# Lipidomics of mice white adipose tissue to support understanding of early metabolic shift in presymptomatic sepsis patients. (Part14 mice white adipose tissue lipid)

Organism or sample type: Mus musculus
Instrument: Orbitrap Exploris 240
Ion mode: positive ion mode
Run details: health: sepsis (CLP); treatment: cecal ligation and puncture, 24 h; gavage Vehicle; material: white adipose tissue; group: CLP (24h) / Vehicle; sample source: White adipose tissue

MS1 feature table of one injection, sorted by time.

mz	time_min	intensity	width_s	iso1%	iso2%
481.284	3.72	8.3e5	3	-	-
360.362	3.73	5.4e5	45	-	-
762.274	3.75	2.4e6	5	-	-
355.070	3.76	7.1e6	3	28	25
203.086	3.76	5.4e6	4	-	-
297.082	3.76	3.7e6	5	-	-
729.225	3.76	2.5e6	5	-	-
430.089	3.76	2.4e6	4	-	-
285.010	3.76	1.7e6	3	-	-
227.452	3.76	1.5e6	5	-	-
224.128	3.76	1.2e6	43	-	-
227.022	3.76	1.0e6	5	-	-
315.093	3.77	8.0e6	4	23	-
703.150	3.77	6.2e6	5	66	-
707.169	3.77	5.3e6	5	65	68
429.089	3.77	3.9e6	4	-	-
463.131	3.77	3.9e6	5	36	-
299.062	3.77	3.8e6	4	-	-
359.028	3.77	3.2e6	3	-	-
519.139	3.77	2.7e6	3	-	-
431.086	3.77	2.5e6	4	-	-
225.043	3.77	2.5e6	4	-	-
743.239	3.77	1.5e6	5	-	-
224.063	3.77	1.1e6	5	-	-
225.060	3.77	8.5e5	5	-	-
593.158	3.78	7.6e6	5	50	51
716.229	3.78	4.2e6	4	49	39
884.544	3.78	3.0e6	5	86	-
268.978	3.78	1.4e6	5	-	-
628.194	3.81	4.8e6	7	52	40
658.225	3.81	1.1e6	4	-	-
656.226	3.82	1.4e6	3	-	-
670.240	3.82	8.6e5	5	-	-
522.119	3.82	8.1e5	2	-	-
634.151	3.82	5.8e5	3	-	-
521.118	3.83	1.2e6	3	-	-
554.176	3.83	4.9e5	13	-	-
572.422	3.86	9.8e5	6	-	-
499.334	3.86	4.7e5	5	35	-
354.409	3.88	1.6e6	5	25	4
340.394	3.96	2.9e6	5	23	3
338.342	3.96	2.8e6	4	21	3
675.677	3.96	7.6e5	4	53	17
860.544	3.96	7.4e5	5	53	17
688.162	3.97	4.1e6	5	65	52
432.300	4.00	3.7e6	6	31	5
483.407	4.00	6.9e5	3	37	-
409.310	4.03	2.5e6	5	-	-
468.371	4.03	6.6e5	4	-	-
448.274	4.04	1.3e6	5	28	7
670.156	4.06	1.1e6	4	66	31
822.147	4.06	9.1e5	5	71	60
760.254	4.06	7.6e5	5	73	59
586.439	4.06	6.2e5	5	38	10
371.240	4.06	6.0e5	5	18	-
513.349	4.06	4.8e5	5	45	-
669.155	4.07	1.6e6	5	-	-
705.195	4.07	1.2e6	3	-	-
706.192	4.07	1.1e6	5	43	20
732.222	4.07	5.4e5	5	66	50
852.230	4.12	1.0e6	5	72	72
398.399	4.12	5.1e5	5	30	-
595.137	4.13	2.1e6	3	53	39
803.655	4.13	9.3e5	3	37	-
424.264	4.13	4.9e5	5	34	-
577.126	4.13	4.6e5	3	35	21
667.177	4.15	7.5e6	3	65	45
704.213	4.15	6.1e6	4	48	20
297.279	4.15	1.5e6	4	23	-
312.326	4.15	1.3e6	4	16	-
730.245	4.15	1.1e6	5	65	44
505.086	4.15	8.2e5	3	42	33
685.186	4.15	6.4e5	4	69	51
723.143	4.15	5.1e5	5	73	73
265.253	4.15	4.9e5	3	-	-
445.120	4.16	8.2e5	5	43	23
707.169	4.16	4.8e5	5	-	-
624.255	4.17	3.5e6	5	-	-
626.253	4.17	1.2e6	5	-	-
617.152	4.17	1.1e6	3	43	38
638.271	4.17	6.7e5	4	-	-
503.887	4.18	3.6e6	5	67	-
202.078	4.18	1.6e6	5	11	-
1006.767	4.18	1.6e6	5	62	23
503.107	4.18	8.5e5	4	53	31
299.062	4.18	6.7e5	5	-	-
639.272	4.18	5.2e5	3	53	-
625.255	4.20	2.1e6	5	-	-
627.254	4.20	5.1e5	5	-	-
822.147	4.21	6.9e5	4	79	61
378.316	4.22	1.8e6	5	31	-
642.211	4.22	9.8e5	5	59	45
730.245	4.28	9.5e5	3	74	51
667.177	4.28	6.2e5	5	56	-
685.186	4.29	6.2e5	4	67	50
758.276	4.29	5.1e5	5	70	49
381.315	4.37	6.5e5	5	30	-
726.532	4.39	9.0e5	4	53	13
670.468	4.39	6.1e5	4	44	-
503.887	4.40	1.2e6	6	70	-
